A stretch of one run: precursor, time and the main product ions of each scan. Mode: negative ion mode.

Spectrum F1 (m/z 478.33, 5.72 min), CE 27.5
mass/charge	281.23	282.25
Abund	100.0	3.7

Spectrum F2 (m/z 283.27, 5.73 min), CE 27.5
mass/charge	82.96	134.93	174.02	187.13	189.21	199.13	263.22	265.11	266.35	283.19
Abund	11.9	13.0	37.1	18.7	7.7	19.3	16.2	100.0	14.3	26.5

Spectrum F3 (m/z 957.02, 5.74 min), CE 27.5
mass/charge	281.27	478.37
Abund	11.4	100.0

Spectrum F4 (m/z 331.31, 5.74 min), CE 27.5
mass/charge	313.27	314.35	331.28
Abund	100.0	16.0	2.7

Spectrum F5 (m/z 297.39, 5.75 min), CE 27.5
mass/charge	171.01	182.96	213.25	253.13	255.25	278.20	279.26	280.35	281.18	297.39
Abund	16.5	36.1	21.2	12.0	16.7	10.1	100.0	27.7	24.6	55.9

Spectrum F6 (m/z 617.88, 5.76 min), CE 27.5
mass/charge	197.20	281.39	299.10	300.29	352.43	457.23	542.27	555.54	599.52	600.70
Abund	46.6	37.6	24.4	29.9	43.3	78.1	100.0	32.7	78.2	45.0

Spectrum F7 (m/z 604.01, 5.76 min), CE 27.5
mass/charge	255.26	273.31	291.24	456.73	457.33	483.25	528.51	541.82	542.44	585.44
Abund	3.4	10.5	4.3	3.5	100.0	14.8	8.2	13.8	54.9	6.8

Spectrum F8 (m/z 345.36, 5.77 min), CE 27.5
mass/charge	313.24	314.22	331.30
Abund	100.0	24.7	5.3

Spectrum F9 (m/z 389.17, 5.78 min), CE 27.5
mass/charge	271.26	297.23	315.18
Abund	3.4	100.0	78.1

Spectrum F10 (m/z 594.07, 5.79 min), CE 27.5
mass/charge	433.29	459.37	499.44	518.23	532.27	549.04	575.43
Abund	100.0	4.5	2.4	2.3	7.7	2.7	3.8

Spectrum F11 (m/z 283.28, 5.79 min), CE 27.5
mass/charge	83.06	135.02	160.99	174.17	187.18	189.15	199.10	263.20	265.22	266.22
Abund	14.4	17.1	13.2	79.5	31.5	14.9	34.0	12.1	100.0	19.5

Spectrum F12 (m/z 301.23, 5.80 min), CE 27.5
mass/charge	203.14	257.21	283.27
Abund	5.6	100.0	4.3

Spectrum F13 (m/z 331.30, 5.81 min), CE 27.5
mass/charge	313.25	314.22	331.28
Abund	100.0	22.3	4.7

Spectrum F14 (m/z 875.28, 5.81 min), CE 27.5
mass/charge	712.46	728.69	741.65	742.67	743.70	813.68
Abund	2.5	9.7	100.0	54.5	21.6	2.1

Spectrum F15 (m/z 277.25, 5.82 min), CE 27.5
mass/charge	179.18	205.17	233.16	234.23	257.26	259.16	260.22	275.33
Abund	7.0	2.3	100.0	6.4	3.1	25.0	4.8	3.7

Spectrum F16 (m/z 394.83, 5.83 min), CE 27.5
mass/charge	320.48	338.27	339.08	350.37	351.27	363.31	365.52	366.31	376.41	377.30
Abund	19.7	100.0	15.9	25.0	23.5	16.8	28.5	21.4	13.9	23.9

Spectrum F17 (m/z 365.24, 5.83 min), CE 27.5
mass/charge	273.23	291.23
Abund	100.0	48.3

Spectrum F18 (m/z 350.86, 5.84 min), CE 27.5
mass/charge	233.25	259.19	277.18	335.24	336.25	337.23	351.23
Abund	100.0	20.0	56.1	33.7	27.0	5.1	3.6

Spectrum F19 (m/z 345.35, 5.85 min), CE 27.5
mass/charge	313.30	314.30	331.27
Abund	100.0	21.3	5.3

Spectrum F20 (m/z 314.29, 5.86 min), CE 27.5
mass/charge	151.98	192.99	228.96	255.99	263.10	271.08	295.22	296.41	297.28	314.04
Abund	13.5	33.0	100.0	26.4	21.6	15.1	92.2	31.2	81.5	59.8

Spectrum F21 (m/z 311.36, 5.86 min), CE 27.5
mass/charge	183.10	184.10	227.01	239.08	247.31	266.99	282.28	293.33	294.39	311.16
Abund	32.2	13.8	2.5	2.3	2.5	6.2	3.3	100.0	15.6	26.8

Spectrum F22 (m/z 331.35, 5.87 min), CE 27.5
mass/charge	313.29	314.28	331.31
Abund	100.0	14.7	3.0

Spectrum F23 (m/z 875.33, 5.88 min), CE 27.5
mass/charge	712.50	713.54	728.59	741.72	742.72	743.67	813.56
Abund	23.8	9.0	3.6	100.0	59.6	23.4	2.4

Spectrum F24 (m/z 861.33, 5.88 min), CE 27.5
mass/charge	281.36	417.25	579.23	714.68	727.53	739.60	740.64	799.77	800.66	811.80
Abund	16.5	18.8	22.4	100.0	14.6	23.9	27.4	79.2	31.6	13.5

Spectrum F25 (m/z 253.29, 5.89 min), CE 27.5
mass/charge	82.94	96.90	110.88	123.15	209.19	220.05	233.20	235.29	236.27	253.23
Abund	0.8	0.9	0.6	0.6	1.1	0.9	0.7	25.1	3.8	100.0

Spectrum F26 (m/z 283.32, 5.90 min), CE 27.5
mass/charge	108.79	135.15	174.11	183.09	187.03	199.33	238.20	265.18	266.25	283.22
Abund	5.1	8.8	15.1	4.8	6.0	12.3	8.2	69.5	19.2	100.0

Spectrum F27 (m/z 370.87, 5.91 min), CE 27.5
mass/charge	227.28	253.19	311.89	313.42	326.11	327.02	351.49	353.39	354.46	371.19
Abund	25.5	40.9	24.3	24.4	39.7	25.0	32.6	100.0	60.4	31.7

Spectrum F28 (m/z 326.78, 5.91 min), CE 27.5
mass/charge	182.91	184.07	184.98	196.92	229.02	281.38	283.28	308.33	309.31	325.17
Abund	27.2	8.2	4.8	4.4	4.9	5.4	29.0	4.1	44.2	100.0

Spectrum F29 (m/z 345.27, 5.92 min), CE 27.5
mass/charge	313.37	314.34	331.26
Abund	100.0	11.9	3.5

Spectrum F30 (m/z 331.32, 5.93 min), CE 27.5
mass/charge	313.30	314.25	331.31
Abund	100.0	15.0	3.2

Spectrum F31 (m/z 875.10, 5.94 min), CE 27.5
mass/charge	568.34	712.51	713.43	741.72	742.72	743.64	814.14	832.15
Abund	3.2	7.5	3.0	100.0	57.2	21.1	4.4	5.7

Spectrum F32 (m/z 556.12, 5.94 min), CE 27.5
mass/charge	409.25	435.36
Abund	100.0	4.6

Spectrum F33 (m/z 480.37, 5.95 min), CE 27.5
mass/charge	408.61	409.38	421.21	423.61	424.36	425.40	437.40
Abund	14.9	100.0	3.3	12.7	68.3	8.7	4.4

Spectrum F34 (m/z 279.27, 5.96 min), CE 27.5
mass/charge	234.17	243.35	259.29	261.24	262.37	279.34
Abund	3.6	2.4	4.8	100.0	15.5	3.3

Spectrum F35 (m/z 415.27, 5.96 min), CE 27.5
mass/charge	269.12	279.26	297.24	323.26	341.20	371.16	397.18
Abund	2.2	2.4	12.9	100.0	98.7	35.9	3.3

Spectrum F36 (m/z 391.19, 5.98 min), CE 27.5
mass/charge	273.32	299.23	317.22
Abund	2.3	100.0	43.1

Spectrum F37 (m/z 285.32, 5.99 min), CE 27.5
mass/charge	159.13	160.98	173.41	174.16	174.98	189.09	201.11	265.11	267.12	268.22
Abund	9.2	6.4	6.8	81.1	7.9	12.7	18.0	9.7	100.0	19.1

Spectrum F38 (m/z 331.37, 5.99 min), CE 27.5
mass/charge	313.27	314.27	331.29
Abund	100.0	24.0	4.7

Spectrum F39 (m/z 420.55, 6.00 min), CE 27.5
mass/charge	327.24	329.15	345.18	363.15	365.22	376.27	378.43	387.51	389.47	403.32
Abund	100.0	45.7	84.2	43.6	34.4	48.2	49.6	56.5	45.4	51.6

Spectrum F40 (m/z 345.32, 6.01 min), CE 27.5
mass/charge	313.38	314.28	331.34
Abund	100.0	19.6	4.7

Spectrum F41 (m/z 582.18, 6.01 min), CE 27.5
mass/charge	435.33	461.27
Abund	100.0	5.3

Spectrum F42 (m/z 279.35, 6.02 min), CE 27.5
mass/charge	243.31	259.23	261.18	262.28	279.35
Abund	2.2	6.2	100.0	20.8	3.5

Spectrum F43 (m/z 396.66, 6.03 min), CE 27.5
mass/charge	351.34	352.28	353.22	355.25	363.25	367.33	369.07	377.37	378.31	379.29
Abund	31.1	18.1	32.9	20.5	15.4	19.1	100.0	57.1	30.0	15.4

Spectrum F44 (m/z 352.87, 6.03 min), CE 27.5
mass/charge	251.31	295.11	308.17	321.27	323.73	334.34	336.24	337.32	338.46	347.21
Abund	13.6	15.7	15.9	11.2	12.0	15.0	80.4	100.0	14.4	19.7

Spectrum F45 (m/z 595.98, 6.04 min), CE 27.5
mass/charge	281.35	435.30	463.27	464.36	505.31	506.49	565.61	576.47	577.51	579.51
Abund	9.0	100.0	86.5	36.1	94.4	38.4	7.0	8.3	10.3	21.1

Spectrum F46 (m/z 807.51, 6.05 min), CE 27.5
mass/charge	241.09	253.22	255.18	297.19	391.18	392.19	551.27	553.31	554.23	571.43
Abund	18.4	9.4	46.7	11.5	54.6	8.7	22.4	100.0	18.7	18.6

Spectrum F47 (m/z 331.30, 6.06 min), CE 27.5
mass/charge	313.25	314.23	331.28
Abund	100.0	17.4	3.6

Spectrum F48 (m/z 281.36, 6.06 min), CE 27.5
mass/charge	83.23	191.96	193.21	236.31	237.01	248.26	262.19	263.25	264.32	281.37
Abund	4.6	3.9	4.7	3.9	8.5	3.7	100.0	57.2	7.2	24.7

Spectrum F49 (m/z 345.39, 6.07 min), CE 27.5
mass/charge	313.35	314.36	331.26
Abund	100.0	14.9	3.6

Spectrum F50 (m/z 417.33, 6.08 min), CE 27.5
mass/charge	325.26	343.24
Abund	44.1	100.0

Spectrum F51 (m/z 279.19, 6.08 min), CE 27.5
mass/charge	234.16	243.33	259.17	261.18	262.23	279.29
Abund	8.4	2.2	5.2	100.0	9.4	4.9

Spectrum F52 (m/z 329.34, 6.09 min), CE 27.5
mass/charge	231.21	251.23	285.23	286.20	311.20	312.39
Abund	9.2	3.6	100.0	8.3	14.8	3.1

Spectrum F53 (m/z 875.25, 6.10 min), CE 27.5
mass/charge	712.41	713.45	741.67	742.66	743.62	813.70
Abund	10.7	4.9	100.0	57.3	23.6	2.0

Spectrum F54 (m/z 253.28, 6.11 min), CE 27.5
mass/charge	94.92	181.82	207.17	208.29	209.18	221.08	233.18	235.14	236.16	253.17
Abund	1.3	1.4	1.9	2.2	5.3	1.1	1.8	35.1	7.2	100.0

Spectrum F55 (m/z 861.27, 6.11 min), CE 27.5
mass/charge	699.49	714.57	725.46	739.51	740.59	769.59	784.38	799.66	800.76	811.63
Abund	24.6	100.0	45.2	35.5	32.3	29.2	43.9	98.4	42.0	30.9

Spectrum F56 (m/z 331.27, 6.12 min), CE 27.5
mass/charge	313.28	314.26	331.24
Abund	100.0	20.5	5.5

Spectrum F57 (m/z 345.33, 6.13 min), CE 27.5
mass/charge	313.30	314.25	331.27
Abund	100.0	22.6	4.6

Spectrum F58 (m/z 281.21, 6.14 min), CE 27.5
mass/charge	180.25	237.16	247.95	249.10	251.14	252.28	262.23	263.23	264.23	281.34
Abund	7.5	19.4	6.9	7.1	12.6	4.9	23.8	97.7	16.1	100.0

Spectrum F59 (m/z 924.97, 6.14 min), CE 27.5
mass/charge	487.21	494.21	663.22	664.16	762.42	837.02	837.65	863.76	903.72	904.46
Abund	13.9	6.2	45.9	10.8	3.3	93.8	100.0	6.4	12.5	3.9

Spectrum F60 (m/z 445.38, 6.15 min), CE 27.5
mass/charge	190.98	295.30	313.30	314.37	331.31	415.33	416.30	427.37	428.48
Abund	9.7	4.7	100.0	23.3	4.2	34.9	10.7	14.1	3.9

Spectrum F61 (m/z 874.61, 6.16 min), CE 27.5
mass/charge	712.47	713.46	741.61	742.68	743.82	812.72
Abund	6.2	2.9	100.0	55.0	10.7	2.3

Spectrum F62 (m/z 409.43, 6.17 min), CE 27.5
mass/charge	335.24	336.27	349.23	352.26	365.16	391.32	392.32	394.29
Abund	100.0	26.2	5.2	4.4	3.3	23.4	6.2	3.2

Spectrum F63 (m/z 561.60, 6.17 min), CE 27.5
mass/charge	279.30	281.29	282.22	297.26	298.38	427.39	428.41	429.38
Abund	3.1	100.0	9.3	36.2	2.7	2.9	6.3	2.7

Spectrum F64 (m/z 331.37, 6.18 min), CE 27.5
mass/charge	313.28	314.29	331.30
Abund	100.0	21.0	4.5

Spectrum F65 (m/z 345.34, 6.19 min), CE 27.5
mass/charge	313.33	314.32	331.27
Abund	100.0	14.6	3.9

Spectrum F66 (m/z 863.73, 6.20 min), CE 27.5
mass/charge	540.27	708.35	714.74	715.63	716.74	740.83	741.57	742.54	800.64	823.63
Abund	15.2	8.7	40.1	100.0	18.6	8.1	35.8	16.0	15.9	12.8

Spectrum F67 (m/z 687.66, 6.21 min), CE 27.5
mass/charge	253.16	365.22	366.31	393.33	626.68	627.63	628.72	644.58	645.57	687.64
Abund	33.5	100.0	13.7	52.8	48.7	27.4	11.8	46.7	17.5	12.3

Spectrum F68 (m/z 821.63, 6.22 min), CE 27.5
mass/charge	659.56	660.64	701.62	731.58
Abund	100.0	37.8	4.2	6.5

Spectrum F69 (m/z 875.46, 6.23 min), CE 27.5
mass/charge	712.46	713.42	728.61	741.65	742.61	743.67	813.76
Abund	4.9	2.4	3.9	100.0	55.2	21.2	2.5

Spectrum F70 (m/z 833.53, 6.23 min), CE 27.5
mass/charge	281.19	417.21	551.29	579.27	699.60	700.69	701.66	741.67	742.61	743.68
Abund	28.6	25.0	33.5	48.9	100.0	63.9	26.1	92.9	51.3	22.6

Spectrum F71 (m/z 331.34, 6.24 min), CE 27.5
mass/charge	313.37	314.33	331.31
Abund	100.0	15.5	3.3

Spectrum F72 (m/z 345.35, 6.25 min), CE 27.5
mass/charge	313.26	314.28	331.25
Abund	100.0	20.7	4.4

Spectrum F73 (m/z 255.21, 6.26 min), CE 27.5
mass/charge	185.01	193.21	195.16	210.03	210.88	236.50	237.16	238.19	239.89	255.23
Abund	1.5	5.7	2.1	1.8	5.0	4.6	20.9	3.1	1.9	100.0

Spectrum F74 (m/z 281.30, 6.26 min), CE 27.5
mass/charge	83.13	111.20	120.97	224.88	251.05	261.23	262.77	263.44	264.41	281.24
Abund	5.6	6.0	7.1	6.0	10.3	6.5	49.2	91.7	5.4	100.0

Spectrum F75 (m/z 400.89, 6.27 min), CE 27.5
mass/charge	294.99	295.96	400.89
Abund	90.5	3.6	100.0

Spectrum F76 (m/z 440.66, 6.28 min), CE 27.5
mass/charge	334.96	378.62	396.87	400.82	402.00	422.90
Abund	7.8	16.3	2.8	100.0	3.7	2.1

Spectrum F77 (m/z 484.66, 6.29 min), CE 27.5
mass/charge	378.90	401.09	440.86	441.84	458.69	463.09
Abund	5.5	6.6	100.0	3.8	7.0	3.7

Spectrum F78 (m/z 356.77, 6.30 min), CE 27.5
mass/charge	281.48	294.94	311.09	312.19	312.87	330.33	335.28	337.25	338.18
Abund	3.7	100.0	16.5	65.0	48.8	2.6	3.3	2.4	2.3

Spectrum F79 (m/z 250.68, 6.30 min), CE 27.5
mass/charge	178.13	179.16	188.78	203.24	205.09	206.36	206.97	219.79	235.14	247.17
Abund	8.1	12.9	42.0	3.8	3.0	100.0	66.2	2.9	11.2	3.1

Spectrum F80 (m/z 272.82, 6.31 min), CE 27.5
mass/charge	228.32	228.94
Abund	4.5	100.0

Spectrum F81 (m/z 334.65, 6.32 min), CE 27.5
mass/charge	294.90	295.93
Abund	100.0	2.3

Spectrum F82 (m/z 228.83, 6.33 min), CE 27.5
mass/charge	184.24	184.90	188.91	211.05
Abund	2.2	27.2	100.0	2.4

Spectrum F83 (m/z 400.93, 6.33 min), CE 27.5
mass/charge	294.91	295.91	356.55	378.12	383.02	387.10	400.83
Abund	82.1	3.8	2.3	10.6	3.4	5.4	100.0

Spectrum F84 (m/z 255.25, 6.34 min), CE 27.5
mass/charge	184.06	193.03	195.22	210.12	211.10	222.95	236.07	236.96	237.98	255.23
Abund	9.2	7.0	8.0	11.6	27.3	17.1	30.2	100.0	8.8	39.3

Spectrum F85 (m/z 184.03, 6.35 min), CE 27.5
mass/charge	89.00	101.06	109.18	113.14	121.21	124.08	124.97	137.20	138.99	164.94
Abund	50.1	11.9	21.8	10.3	12.0	8.9	15.4	12.3	100.0	61.8

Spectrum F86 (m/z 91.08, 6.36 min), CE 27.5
mass/charge	58.97	70.99	88.97	90.91
Abund	4.3	7.0	2.2	100.0

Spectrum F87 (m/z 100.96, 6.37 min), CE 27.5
mass/charge	57.00	100.88
Abund	13.0	100.0

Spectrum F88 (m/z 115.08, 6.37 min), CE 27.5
mass/charge	71.02	96.97	114.96
Abund	9.2	2.2	100.0

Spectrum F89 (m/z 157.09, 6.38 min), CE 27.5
mass/charge	70.88	84.93	94.78	98.96	111.86	113.06	127.09	139.14	140.12	157.02
Abund	1.0	1.2	2.7	1.1	0.8	9.0	0.8	8.2	0.8	100.0

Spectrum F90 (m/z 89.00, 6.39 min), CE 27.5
mass/charge	88.89
Abund	100.0

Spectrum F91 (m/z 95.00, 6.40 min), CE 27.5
mass/charge	94.87
Abund	100.0

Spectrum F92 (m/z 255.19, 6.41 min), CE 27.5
mass/charge	211.08	211.85	222.98	236.01	236.85	237.84	246.35	255.01
Abund	5.2	3.6	3.4	8.9	100.0	6.7	9.5	25.5

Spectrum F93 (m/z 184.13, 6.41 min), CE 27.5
mass/charge	88.93	96.95	101.10	123.04	139.12	139.97	141.00	154.92	164.98	165.92
Abund	67.2	22.8	15.2	24.2	92.6	18.6	59.7	25.9	100.0	27.5

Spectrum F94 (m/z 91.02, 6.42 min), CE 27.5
mass/charge	58.94	71.00	89.00	90.93
Abund	4.2	5.7	2.6	100.0

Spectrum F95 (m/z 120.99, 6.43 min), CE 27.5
mass/charge	76.89	92.91	120.89
Abund	3.1	0.6	100.0

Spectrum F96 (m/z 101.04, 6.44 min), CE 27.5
mass/charge	56.99	100.94
Abund	9.2	100.0

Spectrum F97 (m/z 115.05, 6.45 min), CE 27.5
mass/charge	58.92	71.06	97.01	114.88
Abund	0.8	1.6	1.7	100.0

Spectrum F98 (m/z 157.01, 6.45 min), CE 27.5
mass/charge	85.01	96.98	111.01	112.10	113.01	125.21	128.05	137.96	139.00	157.09
Abund	1.3	1.3	2.4	1.1	8.7	1.3	1.2	1.6	5.3	100.0

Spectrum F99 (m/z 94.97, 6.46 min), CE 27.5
mass/charge	65.01	76.95	94.82
Abund	0.1	0.3	100.0

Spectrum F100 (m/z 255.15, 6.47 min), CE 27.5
mass/charge	211.20	232.74	235.90	236.92	237.81	244.95	245.96	255.06
Abund	2.8	2.2	15.4	100.0	9.2	2.8	3.7	16.7

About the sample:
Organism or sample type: Rattus norvegicus
Instrument: Thermo Q Exactive Orbitrap
Method: negative mode, reversed phase C18-PFP
Material: brain tissue
This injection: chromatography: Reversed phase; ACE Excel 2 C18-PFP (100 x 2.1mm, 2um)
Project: Cocaine administration and withdrawal
Accession: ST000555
